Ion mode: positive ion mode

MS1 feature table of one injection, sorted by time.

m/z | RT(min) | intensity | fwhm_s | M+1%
584.437 | 15.89 | 6.6e1 | 8 | -
790.523 | 15.89 | 5.2e1 | 6 | -
822.553 | 15.90 | 1.1e2 | 9 | -
721.436 | 15.90 | 8.5e1 | 6 | -
529.390 | 15.90 | 6.2e1 | 28 | -
723.350 | 15.91 | 8.9e1 | 5 | 57
337.274 | 15.91 | 8.8e1 | 20 | -
653.278 | 15.91 | 8.4e1 | 4 | -
899.449 | 15.91 | 7.9e1 | 5 | -
817.510 | 15.91 | 4.9e1 | 7 | -
822.543 | 15.92 | 1.4e2 | 4 | 44
783.557 | 15.92 | 1.4e2 | 7 | -
567.410 | 15.92 | 1.1e2 | 6 | -
730.486 | 15.92 | 9.6e1 | 15 | -
725.407 | 15.92 | 9.0e1 | 6 | -
810.551 | 15.92 | 8.3e1 | 8 | -
715.464 | 15.92 | 5.8e1 | 4 | -
352.320 | 15.92 | 4.9e1 | 5 | -
603.435 | 15.92 | 4.5e1 | 5 | -
747.445 | 15.92 | 1.9e2 | 5 | -
707.420 | 15.92 | 1.5e2 | 4 | -
821.479 | 15.92 | 1.0e2 | 6 | -
505.358 | 15.92 | 9.7e1 | 7 | -
729.462 | 15.92 | 8.9e1 | 8 | -
531.390 | 15.92 | 8.3e1 | 7 | -
527.373 | 15.92 | 6.5e1 | 6 | -
663.384 | 15.92 | 5.9e1 | 10 | -
489.356 | 15.92 | 5.7e1 | 8 | -
755.515 | 15.93 | 2.4e2 | 7 | -
741.413 | 15.93 | 1.3e2 | 5 | -
836.598 | 15.93 | 1.2e2 | 5 | 59
803.449 | 15.93 | 1.1e2 | 3 | -
669.271 | 15.93 | 1.0e2 | 5 | 57
737.499 | 15.93 | 9.0e1 | 6 | -
733.430 | 15.93 | 8.6e1 | 3 | -
720.457 | 15.93 | 6.0e1 | 5 | -
545.392 | 15.93 | 5.6e1 | 3 | -
654.269 | 15.93 | 5.5e1 | 3 | -
891.598 | 15.93 | 4.8e1 | 3 | -
647.396 | 15.93 | 4.7e1 | 9 | -
